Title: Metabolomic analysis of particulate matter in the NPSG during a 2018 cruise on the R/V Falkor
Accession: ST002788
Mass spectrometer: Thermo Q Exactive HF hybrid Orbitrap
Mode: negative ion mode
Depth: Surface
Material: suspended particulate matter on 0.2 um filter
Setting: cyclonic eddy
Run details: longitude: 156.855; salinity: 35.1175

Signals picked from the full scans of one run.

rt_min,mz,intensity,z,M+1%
0.09,116.927,1.6e7,-,-
0.09,83.024,1.0e7,-,-
0.09,107.035,5.8e6,-,-
0.09,145.051,3.2e6,-,-
0.09,82.029,2.5e6,-,-
0.09,122.035,2.5e6,-,-
0.09,136.051,2.2e6,-,-
0.09,131.035,2.0e6,-,-
0.09,746.746,1.6e6,-,-
0.09,157.051,1.4e6,-,-
0.09,86.024,1.4e6,-,-
0.09,171.067,1.2e6,-,-
0.09,98.024,1.2e6,-,-
0.09,99.019,1.0e6,-,-
0.09,159.067,1.0e6,-,-
0.09,137.035,7.4e5,-,-
0.12,85.998,1.4e7,-,-
0.12,61.987,1.1e7,-,-
0.12,96.959,2.3e6,-,-
0.12,100.000,1.3e6,-,-
0.14,206.950,3.2e6,-,-
0.14,60.008,2.8e6,-,-
0.14,312.915,2.5e6,-,-
0.23,106.040,5.2e6,-,-
0.23,107.035,1.5e6,-,-
0.23,145.983,1.3e6,-,-
0.23,132.056,9.3e5,-,-
0.35,80.011,2.7e6,-,-
0.35,60.983,1.1e6,-,-
0.45,61.001,1.0e6,-,-
0.45,60.983,9.1e5,-,-
0.52,60.983,1.1e6,-,-
0.55,60.967,7.3e5,-,-
0.79,106.040,6.4e6,1,6
0.79,107.035,1.7e6,-,-
0.79,132.056,1.0e6,-,-
0.85,60.983,1.1e6,-,-
0.90,61.115,6.9e5,-,-
0.94,106.040,6.4e6,1,6
0.94,83.024,2.5e6,-,-
0.94,109.040,1.5e6,-,-
0.94,107.035,1.4e6,-,-
0.94,91.029,9.4e5,-,-
0.94,145.051,8.3e5,-,-
0.94,65.013,7.1e5,-,-
1.03,106.040,3.8e6,-,-
1.11,60.983,9.8e5,-,-
1.16,61.001,1.2e6,-,-
1.17,106.040,6.6e6,1,5
1.17,107.035,1.8e6,-,-
1.17,145.051,1.1e6,-,-
1.17,132.056,1.1e6,-,-
1.33,60.967,6.8e5,-,-
1.34,61.017,7.1e5,-,-
1.39,60.983,1.0e6,-,-
1.48,60.983,1.0e6,-,-
1.57,107.035,1.7e6,-,-
1.57,132.056,1.3e6,-,-
1.57,199.170,7.8e5,1,19
1.62,212.075,3.3e7,1,10
1.64,60.983,1.1e6,-,-
1.65,209.094,1.3e6,-,-
1.67,157.123,1.1e6,-,-
1.69,61.001,7.5e5,-,-
1.75,60.983,1.0e6,-,-
1.75,143.107,7.4e5,-,-
1.76,106.040,6.4e6,-,-
1.76,109.040,1.4e6,-,-
1.76,91.029,9.3e5,-,-
1.76,65.013,7.4e5,-,-
1.84,156.012,1.5e6,1,9
1.84,60.983,1.0e6,-,-
1.95,60.983,1.0e6,-,-
2.03,115.075,1.2e6,-,-
2.04,277.130,1.0e6,1,14
2.04,289.130,9.2e5,1,12
2.07,100.984,2.7e6,-,-
2.07,61.001,1.2e6,-,-
2.12,60.983,1.0e6,-,-
2.24,107.035,1.2e6,-,-
2.24,132.056,8.0e5,-,-
2.26,140.965,8.3e5,-,-
2.28,74.993,1.4e6,-,-
2.31,91.021,2.0e6,-,-
2.35,60.983,1.0e6,-,-
2.40,61.002,7.0e5,-,-
2.46,60.967,8.6e5,-,-
2.46,61.017,7.8e5,-,-
2.49,60.983,1.1e6,-,-
2.55,76.969,9.5e5,-,-
2.69,129.060,2.3e6,1,5
2.73,60.967,1.1e6,-,-
2.73,61.017,8.8e5,-,-
2.78,60.983,1.1e6,-,-
2.83,60.983,1.0e6,-,-
2.86,248.973,1.6e8,1,2
2.86,61.987,1.3e7,-,-
2.86,162.959,8.9e6,-,-
2.86,228.932,8.4e6,-,-
2.86,188.939,5.6e6,-,-
2.86,294.904,4.0e6,-,-
2.86,334.897,3.0e6,-,-
2.86,400.868,2.8e6,-,-
2.86,255.233,1.9e6,1,20
2.86,105.959,1.8e6,-,-
2.86,283.264,1.6e6,-,-
2.86,149.994,1.4e6,-,-
2.86,213.149,1.2e6,-,-
2.86,268.925,1.2e6,-,-
2.86,440.861,1.1e6,-,-
2.86,249.970,9.2e5,-,-
2.86,204.913,8.8e5,-,-
2.86,135.944,8.6e5,-,-
2.86,135.970,8.5e5,-,-
2.86,136.051,8.3e5,-,-
2.86,122.035,8.2e5,-,-
2.86,87.008,8.0e5,-,-
2.86,215.092,7.1e5,-,-
2.86,273.135,6.8e5,-,-
2.89,83.024,2.0e6,-,-
2.89,91.029,7.2e5,-,-
2.92,61.002,7.0e5,-,-
3.00,122.967,1.7e6,-,-
3.03,337.906,1.2e6,-,-
3.03,114.935,8.6e5,-,-
3.09,106.040,7.3e6,1,5
3.09,107.035,2.1e6,-,-
3.09,109.040,1.7e6,-,-
3.09,145.051,1.0e6,-,-
3.09,132.056,1.0e6,-,-
3.09,91.029,9.0e5,-,-
3.09,60.870,6.8e5,-,-
3.12,60.983,9.4e5,-,-
3.12,196.910,8.6e5,-,-
3.19,60.982,7.6e5,-,-
3.32,114.019,9.8e5,-,-
3.34,115.026,1.7e6,-,-
3.34,60.983,1.2e6,-,-
3.37,60.982,8.2e5,-,-
3.54,134.046,9.8e5,-,-
3.75,100.984,1.4e6,-,-
3.77,60.983,1.1e6,-,-
3.77,61.001,8.7e5,-,-
3.83,136.040,2.6e6,1,4
3.86,60.983,9.1e5,-,-
3.92,106.040,6.5e6,-,-
3.92,107.035,1.7e6,-,-
3.92,109.040,1.4e6,-,-
3.92,145.051,1.1e6,-,-
3.92,132.056,9.5e5,-,-
3.92,91.029,9.2e5,-,-
3.92,92.024,7.4e5,-,-
4.00,83.024,2.6e6,-,-
4.00,65.013,9.1e5,-,-
4.00,82.040,8.0e5,-,-
4.01,61.001,8.0e5,-,-
4.09,61.001,1.2e6,-,-
4.13,71.013,1.6e6,-,-
4.13,179.087,1.3e6,-,-
4.16,60.983,9.6e5,-,-
4.27,60.967,7.8e5,-,-
4.38,107.035,1.3e6,-,-
4.44,100.984,1.2e6,-,-
4.50,106.040,4.5e6,-,-
4.70,61.987,1.8e7,-,-
4.70,62.996,6.6e6,-,-
4.71,146.965,1.0e6,-,-
4.74,60.983,1.1e6,-,-
4.84,106.040,3.2e6,-,-
4.84,91.029,6.9e5,-,-
4.85,126.904,2.2e6,-,-
4.87,60.983,1.0e6,-,-
4.94,94.979,7.2e6,-,-
4.94,60.967,6.8e5,-,-
5.00,60.983,1.1e6,-,-
5.18,60.967,6.9e5,-,-
5.24,60.983,1.0e6,-,-
5.25,61.987,4.2e6,-,-
5.25,89.023,2.2e6,-,-
5.27,106.040,8.0e6,1,5
5.27,83.024,3.0e6,-,-
5.27,109.040,1.9e6,-,-
5.27,107.035,1.8e6,-,-
5.27,91.029,1.2e6,-,-
5.27,132.056,1.1e6,-,-
5.27,65.013,9.8e5,-,-
5.27,145.051,8.7e5,-,-
5.27,82.040,8.5e5,-,-
5.27,92.024,8.5e5,-,-
5.45,277.130,1.1e6,-,-
5.56,60.983,1.2e6,-,-
5.58,259.119,7.7e5,-,-
5.58,60.967,7.4e5,-,-
5.62,60.983,9.0e5,-,-
5.73,178.071,8.3e5,-,-
5.74,60.983,9.3e5,-,-
5.76,106.040,4.6e6,-,-
5.76,132.056,7.6e5,-,-
5.77,116.071,8.6e5,-,-
5.82,128.034,1.3e6,-,-
5.92,267.074,7.1e5,1,13
6.04,60.983,9.6e5,-,-
6.18,128.034,1.1e6,-,-
6.20,124.990,2.3e6,-,-
6.23,100.984,1.0e6,-,-
6.30,60.983,1.1e6,-,-
6.32,106.040,4.2e6,1,6
6.32,107.035,1.2e6,-,-
6.32,109.040,9.7e5,-,-
6.32,91.029,7.4e5,-,-
6.39,60.967,7.7e5,-,-
6.39,61.017,7.1e5,-,-
6.61,60.983,1.1e6,-,-
6.63,83.024,1.3e6,-,-
6.69,150.041,2.1e6,1,7
6.69,153.039,9.1e5,-,-
6.73,106.040,6.1e6,1,5
6.73,107.035,1.7e6,-,-
6.73,132.056,1.2e6,-,-
6.86,60.983,1.1e6,-,-
7.05,60.983,9.8e5,-,-
7.17,205.071,7.1e5,-,-
7.22,107.035,1.3e6,-,-
7.22,132.056,9.2e5,-,-
7.27,60.008,1.9e6,-,-
7.30,140.965,7.8e5,1,17
7.33,109.040,1.0e6,-,-
7.39,61.995,8.6e6,-,-
7.42,303.681,1.5e6,-,-
7.42,301.683,1.3e6,-,-
7.43,60.992,5.7e8,-,-
7.46,60.983,1.1e6,-,-
7.51,305.679,9.1e5,-,-
7.54,80.916,6.9e7,-,-
7.55,78.918,5.8e7,-,-
7.55,142.916,6.4e6,-,-
7.55,266.734,9.1e5,-,-
7.55,260.741,7.2e5,1,17
7.57,262.739,2.3e6,1,14
7.62,61.996,8.6e5,-,-
7.68,140.918,6.0e6,1,2
7.68,60.983,1.1e6,-,-
7.72,182.824,5.4e6,-,-
7.72,180.826,2.8e6,-,-
7.72,184.822,2.6e6,-,-
7.75,90.970,1.0e6,-,-
7.78,74.993,4.6e6,-,-
7.80,76.990,7.5e5,-,-
7.83,75.993,6.8e5,-,-
7.88,132.983,8.6e5,-,-
7.89,109.040,1.3e6,-,-
7.89,107.035,1.2e6,-,-
7.97,96.969,9.8e5,-,-
7.97,91.029,9.1e5,-,-
8.00,60.983,8.8e5,-,-
8.01,61.001,7.9e5,-,-
8.04,106.040,5.6e6,-,-
8.04,132.056,1.2e6,-,-
8.07,132.867,6.9e5,-,-
8.13,60.983,8.1e5,-,-
8.21,92.959,1.5e6,-,-
8.21,218.789,1.3e6,1,14
8.30,129.892,1.4e6,-,-
8.30,131.889,1.3e6,-,-
8.31,172.841,2.2e6,1,13
8.33,174.839,3.6e6,1,12
8.34,106.040,4.2e6,1,6
8.44,131.889,2.3e6,-,-
8.51,131.889,2.8e6,-,-
8.53,92.959,1.5e6,-,-
8.83,61.987,1.6e6,-,-
8.91,92.927,3.9e6,-,-
8.91,94.924,2.7e6,-,-
9.03,83.024,6.9e5,-,-
9.31,140.975,1.2e6,-,-
9.31,142.972,1.2e6,-,-
9.32,87.971,1.0e6,-,-
9.32,195.976,9.0e5,-,-
9.32,193.979,7.1e5,-,-
9.32,89.968,6.8e5,-,-
9.38,70.945,4.0e6,-,-
9.38,144.869,1.8e6,-,-
9.38,146.866,1.8e6,-,-
9.40,72.942,3.4e6,-,-
9.40,74.939,7.2e5,-,-
9.44,61.987,1.1e7,1,0
9.52,134.883,4.4e6,1,6
9.54,130.888,6.1e7,1,11
9.54,128.891,5.5e7,1,13
9.57,126.903,9.0e5,-,-
9.58,110.925,7.3e6,1,12
9.60,96.969,8.5e6,1,1
9.60,114.919,1.4e6,1,8
9.60,155.910,1.0e6,-,-
9.60,157.907,7.9e5,1,12
9.63,224.812,3.2e6,1,21
9.63,222.815,1.5e6,-,-
9.63,228.806,1.0e6,1,21
9.63,206.846,8.4e5,-,-
9.63,188.879,7.8e5,1,23
9.65,168.916,7.6e5,-,-
9.68,92.959,3.2e6,1,12
9.69,150.950,9.1e5,-,-
9.69,132.867,8.6e5,-,-
9.75,61.987,4.7e6,-,-
9.77,205.071,1.4e6,-,-
9.80,124.006,3.2e6,-,-
9.80,60.983,8.5e5,-,-
9.80,134.981,8.4e5,-,-
9.86,132.983,2.9e6,-,-
9.86,75.993,1.2e6,-,-
9.97,107.035,1.5e6,-,-
9.97,60.967,7.6e5,-,-
9.98,106.040,4.5e6,1,6
9.98,145.061,9.4e5,-,-
9.98,83.024,9.4e5,-,-
10.00,60.983,8.7e5,-,-
10.01,132.056,8.8e5,-,-
10.03,267.072,7.0e6,1,10
10.05,341.109,1.9e6,1,15
10.06,353.150,2.0e6,-,-
10.08,109.040,9.9e5,-,-
10.15,61.987,2.9e6,-,-
10.15,60.983,9.1e5,-,-
10.20,83.024,9.0e5,-,-
10.21,106.040,4.0e6,-,-
10.21,109.040,1.1e6,-,-
10.23,60.983,9.1e5,-,-
10.35,96.969,1.7e6,-,-
10.35,100.985,1.3e6,-,-
10.36,180.958,8.1e5,-,-
10.36,132.867,7.4e5,-,-
10.41,106.040,5.1e6,-,-
10.41,132.056,1.1e6,-,-
10.45,109.040,1.4e6,-,-
10.45,145.051,7.5e5,-,-
10.53,76.969,7.8e5,-,-
10.59,61.001,9.4e5,-,-
10.65,60.967,7.2e5,-,-
10.66,94.979,5.0e6,-,-
10.69,96.969,1.1e6,-,-
10.76,60.983,1.0e6,-,-
10.76,133.984,8.5e5,-,-
10.77,91.029,8.4e5,-,-
10.80,76.990,1.6e6,-,-
10.88,106.040,5.4e6,-,-
10.88,107.035,1.4e6,-,-
10.89,60.983,1.0e6,-,-
10.89,161.045,6.8e5,-,-
10.91,61.001,9.4e5,-,-
10.92,146.045,1.9e6,-,-
10.98,353.150,2.0e6,-,-
10.98,60.983,1.0e6,-,-
11.01,83.024,1.3e6,-,-
11.03,133.984,7.3e5,-,-
11.04,75.993,1.2e6,-,-
11.10,100.984,2.6e6,-,-
11.10,140.965,2.3e6,1,14
11.10,180.957,1.4e6,-,-
11.10,80.011,1.2e6,-,-
11.25,60.983,9.8e5,-,-
11.28,248.973,2.8e7,1,2
11.28,346.872,8.8e5,-,-
11.28,180.957,8.3e5,-,-
11.28,348.870,7.9e5,-,-
11.31,134.981,7.9e5,-,-
11.41,60.983,7.0e5,-,-
11.54,106.040,5.5e6,-,-
11.54,107.035,2.1e6,-,-
11.54,132.056,1.4e6,-,-
11.54,91.029,9.7e5,-,-
11.54,145.051,8.4e5,-,-
11.56,121.043,2.1e6,-,-
11.56,61.001,1.1e6,-,-
11.56,134.981,7.8e5,-,-
11.59,83.024,1.1e6,-,-
11.59,60.983,9.5e5,-,-
11.63,117.018,9.9e5,-,-
11.66,74.993,9.1e6,-,-
11.68,60.967,7.1e5,-,-
11.92,147.029,1.2e6,-,-
11.93,60.983,9.5e5,-,-
12.07,60.983,1.0e6,-,-
12.16,148.961,7.0e5,-,-
12.18,133.984,6.8e5,-,-
12.22,60.983,1.1e6,-,-
12.27,106.040,5.5e6,1,5
12.27,107.035,1.8e6,-,-
12.27,132.056,1.2e6,-,-
12.27,91.029,7.8e5,-,-
12.27,145.051,7.8e5,-,-
12.28,83.024,1.2e6,-,-
12.28,109.040,1.1e6,-,-
12.33,103.003,7.4e5,-,-
12.37,61.002,8.2e5,-,-
12.39,107.035,1.3e6,-,-
12.48,60.983,1.1e6,-,-
12.65,107.035,1.8e6,-,-
12.65,132.056,1.1e6,-,-
12.65,61.000,1.0e6,-,-
